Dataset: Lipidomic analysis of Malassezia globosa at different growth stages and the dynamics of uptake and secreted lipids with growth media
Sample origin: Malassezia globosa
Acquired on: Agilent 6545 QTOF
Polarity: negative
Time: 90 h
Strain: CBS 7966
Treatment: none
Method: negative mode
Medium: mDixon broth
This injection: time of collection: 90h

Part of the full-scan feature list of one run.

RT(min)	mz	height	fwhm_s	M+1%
4.66	201.023	1.6e3	6	-
4.69	176.020	1.0e3	5	-
4.72	245.029	8.7e2	4	-
4.73	246.027	1.1e3	9	-
4.73	225.795	8.4e2	10	-
4.75	146.012	1.2e3	2	-
4.76	284.270	9.7e2	4	-
4.79	104.997	9.3e2	10	-
4.80	113.002	8.8e2	14	-
4.82	171.831	1.3e3	10	-
4.83	174.007	1.3e3	3	-
4.83	114.936	1.2e3	6	-
4.84	187.003	1.4e3	2	-
4.84	220.028	1.5e3	2	-
4.84	221.024	9.7e2	13	-
4.86	245.031	1.1e3	2	-
4.87	113.003	1.0e3	4	-
4.87	246.025	1.3e3	4	-
4.90	109.041	1.7e3	2	-
4.90	157.871	9.6e2	5	-
4.92	174.007	1.0e3	2	-
4.95	223.798	1.4e3	2	-
4.96	262.038	9.7e2	2	-
4.97	225.796	8.5e2	8	-
4.97	218.032	1.1e3	3	-
4.99	155.874	1.1e3	15	-
4.99	247.025	1.1e3	18	-
5.00	221.800	1.2e3	4	-
5.03	201.023	1.7e3	3	-
5.05	233.009	1.5e3	16	-
5.06	297.244	1.1e3	4	-
5.10	107.025	1.1e3	2	-
5.10	105.017	1.2e3	2	-
5.12	263.036	9.2e2	7	-
5.14	246.027	1.3e3	4	-
5.14	174.024	1.4e3	4	-
5.15	130.000	1.8e3	2	-
5.17	148.008	8.9e2	2	-
5.17	146.012	9.6e2	5	-
5.20	219.028	1.0e3	6	-
5.21	176.020	1.5e3	4	-
5.21	104.998	1.0e3	2	-
5.22	175.004	1.7e3	7	-
5.24	231.013	9.6e2	3	-
5.25	957.968	9.7e2	15	-
5.26	797.558	1.6e3	5	59
5.28	121.041	8.7e2	3	-
5.28	220.030	1.2e3	4	-
5.29	301.218	1.5e3	4	-
5.29	293.179	1.1e3	2	-
5.30	220.027	1.2e3	7	-
5.32	218.031	1.6e3	4	-
5.34	129.021	1.4e3	4	-
5.34	262.039	9.4e2	9	-
5.35	149.004	9.7e2	7	-
5.36	160.010	1.1e3	4	-
5.37	225.795	8.9e2	5	-
5.40	119.025	1.2e3	7	-
5.40	147.009	1.1e3	5	-
5.40	983.992	9.9e2	3	-
5.40	247.024	1.3e3	4	-
5.41	182.988	1.4e3	2	-
5.43	105.018	1.3e3	3	-
5.44	247.029	9.2e2	3	-
5.44	121.041	9.0e2	2	-
5.44	781.563	8.6e2	4	-
5.45	106.041	1.1e3	4	-
5.49	175.022	1.6e3	3	-
5.50	217.035	8.9e2	4	-
5.54	247.025	1.2e3	5	-
5.54	160.009	8.5e2	7	-
5.55	186.007	1.4e3	2	-
5.55	176.020	1.1e3	7	-
5.55	112.006	8.4e2	1	-
5.57	223.798	1.1e3	5	-
5.61	146.012	1.1e3	4	-
5.61	1053.869	8.7e2	23	-
5.62	179.014	9.8e2	4	-
5.66	105.017	1.0e3	5	-
5.68	248.025	1.5e3	8	-
5.68	245.028	9.4e2	7	-
5.69	148.008	1.0e3	3	-
5.71	221.024	1.3e3	4	-
5.74	107.025	1.1e3	6	-
5.75	115.921	8.6e2	5	-
5.77	109.041	1.7e3	3	-
5.78	190.020	1.5e3	2	-
5.79	227.203	1.0e3	3	-
5.84	115.921	1.0e3	2	-
5.84	130.000	1.4e3	2	-
5.85	225.796	1.0e3	5	-
5.86	177.017	1.3e3	4	-
5.86	247.025	1.1e3	6	-
5.87	201.023	1.5e3	2	-
5.90	161.004	9.2e2	15	-
5.90	221.024	9.8e2	9	-
5.91	219.028	1.4e3	6	-
5.92	340.288	1.9e3	3	-
5.95	221.024	1.4e3	3	-
5.97	174.025	1.2e3	6	-
